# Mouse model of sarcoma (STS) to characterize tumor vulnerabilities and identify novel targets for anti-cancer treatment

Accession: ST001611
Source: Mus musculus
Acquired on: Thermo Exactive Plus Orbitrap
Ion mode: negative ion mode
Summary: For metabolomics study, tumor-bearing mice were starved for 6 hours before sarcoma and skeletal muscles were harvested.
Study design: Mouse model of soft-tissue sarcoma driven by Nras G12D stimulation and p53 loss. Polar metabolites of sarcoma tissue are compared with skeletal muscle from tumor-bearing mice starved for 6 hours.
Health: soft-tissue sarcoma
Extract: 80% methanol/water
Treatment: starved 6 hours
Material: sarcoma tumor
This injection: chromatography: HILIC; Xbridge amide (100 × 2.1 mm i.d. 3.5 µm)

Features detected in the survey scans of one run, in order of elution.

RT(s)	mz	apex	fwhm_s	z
542	911.791	7.8e4	7	-
542	730.880	7.5e4	12	-
542	863.763	6.8e4	9	-
542	990.799	6.7e4	7	-
542	968.728	6.7e4	10	-
542	586.865	6.6e4	12	-
542	652.853	6.2e4	16	-
542	608.912	5.8e4	14	-
542	757.273	5.3e4	10	-
542	878.802	5.2e4	10	-
542	692.812	4.4e4	8	-
542	553.881	4.3e4	17	-
542	780.824	4.3e4	13	-
542	610.861	4.2e4	9	-
542	934.096	4.1e4	8	-
543	396.980	1.4e5	21	1
543	157.054	1.1e5	16	-
543	884.271	1.1e5	9	1
543	856.247	9.0e4	10	2
543	953.226	8.8e4	12	1
543	870.751	6.4e4	9	-
543	756.275	5.7e4	8	-
543	973.693	5.2e4	12	-
543	981.248	4.6e4	6	-
543	778.784	4.4e4	10	-
543	901.753	4.4e4	7	-
543	258.970	3.8e4	7	-
543	592.934	3.8e4	17	-
543	961.737	3.5e4	7	-
545	744.782	2.3e5	19	-
545	591.837	1.7e5	16	-
545	494.957	1.4e5	16	1
545	707.782	9.2e4	16	-
545	157.007	8.9e4	14	-
545	665.808	8.4e4	13	-
545	157.014	7.9e4	12	-
545	494.871	7.5e4	13	-
545	903.239	7.1e4	10	-
545	854.253	6.5e4	10	-
545	746.778	6.3e4	16	-
545	868.795	5.9e4	14	-
545	833.742	4.4e4	10	-
545	843.762	4.2e4	13	-
545	527.838	3.7e4	7	-
546	299.003	2.0e5	22	1
546	922.704	1.5e5	15	-
546	804.760	1.3e5	14	-
546	412.958	1.1e5	21	-
546	144.973	8.9e4	20	-
546	807.757	8.6e4	13	1
546	706.782	8.2e4	7	-
546	708.778	8.0e4	7	-
546	453.906	7.9e4	17	-
546	806.259	6.4e4	7	-
546	691.815	5.8e4	14	-
546	156.964	5.4e4	3	-
546	637.825	5.1e4	12	-
546	488.887	4.3e4	9	-
546	429.860	4.2e4	13	-
546	739.792	3.9e4	7	-
547	824.726	1.8e5	19	-
547	314.980	1.6e5	24	-
547	826.726	1.2e5	19	-
547	924.703	1.2e5	17	-
547	657.792	6.7e4	13	-
547	254.957	5.7e4	14	-
547	356.923	5.4e4	20	-
547	466.874	5.3e4	11	-
547	576.818	4.9e4	11	-
547	760.748	4.7e4	17	-
547	536.862	2.5e4	6	-
548	160.968	1.2e5	22	-
548	116.978	1.1e5	21	-
548	648.800	5.8e4	20	-
548	115.984	3.5e4	11	-
548	872.737	3.5e4	12	-
548	398.978	3.4e4	20	-
548	846.754	3.0e4	7	-
548	659.788	2.7e4	5	-
548	298.917	2.6e4	6	-
548	129.056	2.4e4	11	-
549	690.789	8.2e4	11	-
549	468.924	4.9e4	10	-
549	294.921	3.5e4	5	-
549	622.825	3.1e4	7	-
549	478.840	3.1e4	7	-
549	155.002	3.1e4	7	-
549	258.945	3.0e4	8	-
549	242.950	2.8e4	16	-
550	726.750	1.6e5	20	1
550	486.889	1.3e5	20	-
550	494.854	1.1e5	14	-
550	788.764	9.4e4	5	-
550	476.841	8.8e4	12	-
550	550.819	5.4e4	9	-
550	298.899	5.2e4	12	-
550	368.836	4.4e4	8	-
550	196.945	3.1e4	10	-
550	254.950	2.4e4	7	-
550	776.737	2.2e4	6	-
552	388.912	2.4e5	22	-
552	628.771	1.5e5	10	-
552	378.865	1.5e5	8	-
552	252.039	1.2e5	11	-
552	492.837	1.1e5	8	-
552	590.814	1.1e5	11	-
552	337.092	9.8e4	7	-
552	289.995	9.7e4	10	-
552	426.868	8.5e4	8	-
552	630.769	8.1e4	8	-
552	290.935	7.8e4	8	-
552	532.790	7.2e4	7	-
552	524.844	6.8e4	9	-
552	494.835	4.9e4	8	-
552	187.002	4.6e4	21	-
552	390.912	4.4e4	10	-
552	684.739	4.1e4	7	-
552	452.842	3.3e4	7	-
552	380.863	3.2e4	7	-
552	298.881	2.9e4	5	-
552	198.924	2.8e4	7	-
552	566.789	2.7e4	8	-
552	193.957	2.6e4	6	-
552	246.063	2.5e4	6	-
552	454.944	2.5e4	11	-
553	239.115	2.7e5	11	1
553	432.816	2.5e5	7	-
553	254.891	1.6e5	10	-
553	225.099	1.5e5	10	-
553	328.891	1.5e5	7	-
553	530.792	1.5e5	8	-
553	232.902	1.5e5	12	-
553	116.960	1.3e5	8	-
553	296.883	1.2e5	7	-
553	394.860	1.1e5	8	-
553	280.888	1.1e5	8	-
553	192.018	9.5e4	10	-
553	336.837	8.8e4	7	-
553	370.947	8.4e4	8	-
553	292.828	8.3e4	5	-
553	434.814	8.1e4	7	-
553	354.968	7.3e4	25	-
553	214.936	7.3e4	6	-
553	466.813	7.0e4	10	-
553	390.805	6.8e4	6	-
553	288.869	6.0e4	6	-
553	272.970	4.8e4	11	-
553	452.946	4.7e4	6	-
553	256.992	4.5e4	6	-
553	396.858	4.5e4	6	-
553	336.854	3.6e4	8	-
553	434.831	3.3e4	5	-
553	220.996	3.3e4	7	-
553	656.211	3.2e4	6	-
553	357.000	2.9e4	13	-
553	282.886	2.8e4	5	-
553	144.954	2.7e4	6	-
553	126.056	2.6e4	5	-
553	338.989	2.6e4	5	-
553	482.973	2.2e4	12	-
553	304.229	2.1e4	11	-
554	196.926	2.3e5	10	-
554	238.859	1.3e5	5	-
554	160.949	1.2e5	10	-
554	230.913	1.1e5	7	-
554	216.994	5.4e4	11	-
554	271.105	5.1e4	7	-
554	150.947	4.9e4	6	-
554	256.939	4.0e4	5	-
554	286.880	3.9e4	5	-
554	194.956	3.7e4	5	-
554	330.888	3.6e4	7	-
554	216.135	3.5e4	5	-
554	354.915	3.4e4	8	-
554	134.926	3.0e4	6	-
554	228.099	2.9e4	5	-
554	146.025	2.7e4	10	-
554	248.924	2.6e4	5	-
554	203.030	2.3e4	9	-
554	103.040	2.1e4	9	-
555	134.047	2.5e5	10	-
555	159.015	2.3e5	10	1
555	572.861	2.2e5	14	-
555	318.865	2.1e5	4	-
555	432.873	2.1e5	4	-
555	314.906	2.0e5	5	-
555	378.904	1.9e5	5	-
555	394.935	1.8e5	5	-
555	476.881	1.2e5	4	-
555	530.849	1.2e5	5	-
555	492.912	1.1e5	12	-
555	296.959	1.1e5	6	-
555	412.883	8.5e4	4	-
555	574.859	8.5e4	6	-
555	434.870	7.6e4	4	-
555	514.818	5.9e4	5	-
555	202.030	4.3e4	10	-
555	133.014	3.4e4	12	-
555	132.982	2.5e4	6	-
557	204.913	2.1e5	4	-
